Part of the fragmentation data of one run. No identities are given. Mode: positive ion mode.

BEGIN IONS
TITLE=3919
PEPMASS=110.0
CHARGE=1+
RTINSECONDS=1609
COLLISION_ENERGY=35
89.4 100
98.4 60
END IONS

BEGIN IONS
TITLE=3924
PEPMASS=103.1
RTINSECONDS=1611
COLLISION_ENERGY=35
60.0 100
81.8 97
90.7 57
END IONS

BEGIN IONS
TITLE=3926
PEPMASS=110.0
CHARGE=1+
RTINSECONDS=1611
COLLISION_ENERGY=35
89.6 100
98.4 31
END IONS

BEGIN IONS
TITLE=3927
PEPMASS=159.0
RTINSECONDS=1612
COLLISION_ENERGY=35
91.0 10
96.9 100
107.0 6
113.0 7
114.1 3
115.1 18
116.9 10
118.0 15
129.0 10
130.9 6
138.0 7
141.0 5
146.9 6
END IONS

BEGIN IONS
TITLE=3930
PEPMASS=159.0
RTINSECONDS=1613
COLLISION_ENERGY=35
90.9 12
97.0 100
107.0 5
113.0 7
114.1 4
115.0 19
117.0 11
118.0 14
129.0 8
131.2 4
138.0 4
138.6 3
141.0 3
147.0 8
END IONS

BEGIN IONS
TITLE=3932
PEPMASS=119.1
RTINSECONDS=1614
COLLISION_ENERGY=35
60.0 30
69.1 14
73.1 3
86.1 3
90.9 22
96.6 5
98.4 82
99.1 5
101.1 3
105.2 3
106.2 7
107.3 75
109.9 100
110.7 5
113.3 4
115.4 7
116.8 9
118.9 33
END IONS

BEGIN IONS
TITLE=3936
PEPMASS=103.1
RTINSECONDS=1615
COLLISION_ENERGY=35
60.0 64
81.8 100
90.8 65
END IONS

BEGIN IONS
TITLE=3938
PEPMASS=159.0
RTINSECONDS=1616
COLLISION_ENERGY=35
72.0 4
91.0 13
97.0 100
100.9 4
107.0 7
113.1 6
114.1 4
115.0 21
116.9 12
118.0 15
129.0 12
131.2 5
137.9 9
138.6 3
141.1 5
146.8 6
147.5 4
END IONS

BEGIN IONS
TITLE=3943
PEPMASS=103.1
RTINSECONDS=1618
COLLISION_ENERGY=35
59.9 100
81.8 96
90.7 68
END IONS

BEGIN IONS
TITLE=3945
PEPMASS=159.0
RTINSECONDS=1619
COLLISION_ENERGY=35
91.0 13
96.9 100
100.9 4
107.0 6
113.0 6
114.1 4
114.9 15
117.0 8
118.0 17
129.0 13
131.1 6
138.0 5
138.6 3
141.0 4
146.9 5
147.6 3
END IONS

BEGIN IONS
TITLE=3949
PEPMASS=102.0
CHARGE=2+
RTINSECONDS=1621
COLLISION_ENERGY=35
60.0 91
81.8 100
90.8 59
111.2 4
END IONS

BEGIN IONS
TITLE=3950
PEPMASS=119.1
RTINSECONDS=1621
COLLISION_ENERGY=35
60.0 17
69.0 26
75.0 3
91.0 25
98.3 100
99.2 3
100.8 9
104.9 3
107.3 48
107.9 7
110.0 74
118.9 27
END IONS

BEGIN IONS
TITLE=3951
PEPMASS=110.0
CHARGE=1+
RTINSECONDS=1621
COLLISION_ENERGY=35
89.6 100
98.4 60
END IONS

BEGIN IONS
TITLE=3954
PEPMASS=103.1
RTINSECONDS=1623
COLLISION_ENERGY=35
60.0 80
81.8 100
90.7 66
91.5 3
99.7 5
END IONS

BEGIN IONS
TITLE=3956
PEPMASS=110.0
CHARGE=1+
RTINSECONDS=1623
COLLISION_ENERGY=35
89.5 100
98.5 47
END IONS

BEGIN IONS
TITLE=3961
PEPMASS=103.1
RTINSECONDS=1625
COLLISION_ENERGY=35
59.9 89
81.8 100
90.7 62
END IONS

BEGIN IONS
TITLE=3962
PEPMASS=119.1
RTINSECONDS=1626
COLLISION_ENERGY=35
60.0 21
69.1 24
91.2 19
98.5 100
106.6 10
107.4 42
109.9 75
118.9 30
END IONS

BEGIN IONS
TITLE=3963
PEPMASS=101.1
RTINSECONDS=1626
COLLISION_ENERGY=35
56.9 6
59.0 52
60.0 100
83.0 4
END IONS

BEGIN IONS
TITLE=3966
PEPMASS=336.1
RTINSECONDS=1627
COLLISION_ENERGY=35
251.2 5
285.3 4
289.9 7
292.5 4
295.0 100
301.1 5
307.6 4
312.1 14
312.9 35
317.3 8
318.3 7
319.2 6
321.3 4
END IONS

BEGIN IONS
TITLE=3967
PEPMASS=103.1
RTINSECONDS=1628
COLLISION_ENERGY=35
59.9 90
81.8 100
90.7 73
END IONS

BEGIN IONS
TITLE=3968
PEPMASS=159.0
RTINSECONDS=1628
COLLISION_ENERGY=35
91.0 10
96.9 100
107.0 6
113.0 6
114.3 5
115.0 20
116.9 11
118.0 15
128.9 11
131.1 5
138.0 5
141.0 3
147.1 7
END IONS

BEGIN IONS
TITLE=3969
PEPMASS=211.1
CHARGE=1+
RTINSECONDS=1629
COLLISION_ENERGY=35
82.1 8
94.1 7
99.0 100
100.1 5
119.1 8
131.1 9
132.1 3
148.3 4
152.5 3
153.1 5
155.0 95
156.0 96
166.0 6
168.1 5
169.2 3
170.1 16
171.0 11
172.2 4
176.2 5
178.8 4
180.1 53
181.3 5
184.0 6
191.2 16
191.9 8
194.1 64
195.1 34
197.3 3
199.7 14
203.3 6
211.5 7
END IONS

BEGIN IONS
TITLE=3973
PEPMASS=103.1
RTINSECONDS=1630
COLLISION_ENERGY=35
59.9 100
81.8 99
82.5 4
90.8 53
END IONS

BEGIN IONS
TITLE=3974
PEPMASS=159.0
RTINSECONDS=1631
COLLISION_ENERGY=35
91.0 13
96.9 100
107.0 7
113.0 6
114.0 4
115.0 21
116.9 9
118.0 15
129.0 11
131.0 6
138.3 8
141.2 4
146.9 4
END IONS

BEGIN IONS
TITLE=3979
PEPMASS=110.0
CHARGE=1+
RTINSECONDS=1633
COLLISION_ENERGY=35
89.5 100
98.5 41
END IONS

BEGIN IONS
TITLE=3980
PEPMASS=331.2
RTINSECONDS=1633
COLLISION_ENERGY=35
117.2 7
142.9 7
177.1 6
182.0 10
185.2 9
190.3 6
197.1 15
213.3 9
219.0 7
229.1 6
243.3 7
246.3 6
255.2 23
259.0 7
271.1 18
272.4 13
273.3 25
274.5 8
277.1 7
285.2 21
287.4 15
289.5 27
290.2 15
295.2 8
301.1 9
302.3 9
303.3 12
307.4 14
310.0 10
313.1 100
314.4 6
316.4 6
317.5 12
322.0 14
329.1 6
331.3 15
END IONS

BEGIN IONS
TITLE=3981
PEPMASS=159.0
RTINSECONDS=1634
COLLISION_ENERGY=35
91.0 12
97.0 100
107.0 8
113.0 6
114.2 5
115.0 20
117.0 9
117.9 14
128.9 11
131.0 7
138.0 6
141.2 4
147.2 5
END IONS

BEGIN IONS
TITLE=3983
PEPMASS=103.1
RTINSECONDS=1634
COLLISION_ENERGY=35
81.5 100
90.4 60
END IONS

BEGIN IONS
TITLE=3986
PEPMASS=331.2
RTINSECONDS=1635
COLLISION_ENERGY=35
113.0 7
141.0 7
149.0 6
185.2 13
189.0 5
197.1 11
201.1 8
211.2 6
213.1 5
231.1 12
232.4 6
233.3 7
247.2 7
250.0 6
250.9 9
253.2 5
255.0 32
257.3 8
262.5 10
268.2 6
271.3 10
272.3 9
273.3 34
281.2 12
285.2 49
288.4 9
289.7 57
295.1 28
296.1 6
301.3 10
302.3 7
303.3 10
313.1 100
314.2 6
321.9 12
330.9 6
END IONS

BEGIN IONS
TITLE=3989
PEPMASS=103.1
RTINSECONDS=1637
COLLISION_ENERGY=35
81.5 100
90.4 59
END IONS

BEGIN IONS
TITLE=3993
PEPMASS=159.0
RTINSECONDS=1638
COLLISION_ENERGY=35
91.0 17
96.9 100
107.0 5
112.9 8
114.2 5
115.1 22
116.9 11
118.0 15
129.0 11
131.1 5
138.3 6
141.0 5
147.2 8
149.6 4
END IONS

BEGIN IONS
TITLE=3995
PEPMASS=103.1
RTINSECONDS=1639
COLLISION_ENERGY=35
81.5 100
90.4 56
END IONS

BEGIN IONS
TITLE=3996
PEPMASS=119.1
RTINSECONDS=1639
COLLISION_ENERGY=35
59.9 27
69.1 14
70.5 4
76.7 4
78.2 3
84.6 3
91.1 39
96.7 4
98.4 100
99.1 16
101.2 6
102.0 5
105.1 9
107.3 74
108.0 9
110.0 76
116.9 6
119.0 37
END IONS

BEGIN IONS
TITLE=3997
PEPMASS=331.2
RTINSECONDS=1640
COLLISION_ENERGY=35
113.1 7
173.4 5
175.1 7
185.2 5
197.1 15
203.4 6
205.1 8
215.2 10
221.2 7
229.4 4
243.4 6
253.2 8
255.0 23
256.5 10
262.3 6
267.9 7
272.3 12
273.4 42
274.5 9
275.3 5
285.2 32
288.2 11
289.8 50
293.4 8
295.1 26
296.2 17
302.8 9
303.5 10
307.6 13
308.3 6
313.2 100
314.2 8
315.5 5
316.4 15
317.3 7
331.2 5
END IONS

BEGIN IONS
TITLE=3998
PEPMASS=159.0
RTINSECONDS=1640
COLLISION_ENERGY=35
72.0 4
91.0 14
96.9 100
101.0 3
107.0 7
108.1 3
113.0 8
113.9 5
115.0 21
117.0 12
118.0 19
128.9 13
130.9 8
138.0 7
138.7 4
141.1 4
END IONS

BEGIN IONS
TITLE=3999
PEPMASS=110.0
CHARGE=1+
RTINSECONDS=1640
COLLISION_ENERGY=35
89.5 100
98.4 60
END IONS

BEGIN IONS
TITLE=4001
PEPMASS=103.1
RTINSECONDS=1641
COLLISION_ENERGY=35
81.6 100
90.4 35
END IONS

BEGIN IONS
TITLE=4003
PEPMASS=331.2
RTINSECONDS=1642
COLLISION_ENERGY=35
112.8 5
139.2 4
184.0 4
185.1 5
197.0 11
225.3 4
232.3 6
233.3 5
237.3 5
241.4 4
246.1 4
247.3 6
253.1 6
255.2 30
263.2 4
268.3 8
272.2 4
273.2 43
275.2 5
276.1 5
285.3 18
287.2 8
288.1 7
289.1 5
289.7 40
290.3 7
295.4 14
299.1 7
301.4 4
302.3 6
303.0 9
305.2 5
307.8 4
313.2 100
314.3 7
331.4 6
END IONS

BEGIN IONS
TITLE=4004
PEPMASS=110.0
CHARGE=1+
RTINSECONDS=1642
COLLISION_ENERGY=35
89.5 100
98.3 50
END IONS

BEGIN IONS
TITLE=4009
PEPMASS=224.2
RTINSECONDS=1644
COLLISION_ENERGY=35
182.3 7
183.1 34
195.1 5
196.2 24
201.1 4
206.2 6
207.2 100
208.2 5
209.2 29
END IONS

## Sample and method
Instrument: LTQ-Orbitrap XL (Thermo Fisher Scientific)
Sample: blank injection
Study: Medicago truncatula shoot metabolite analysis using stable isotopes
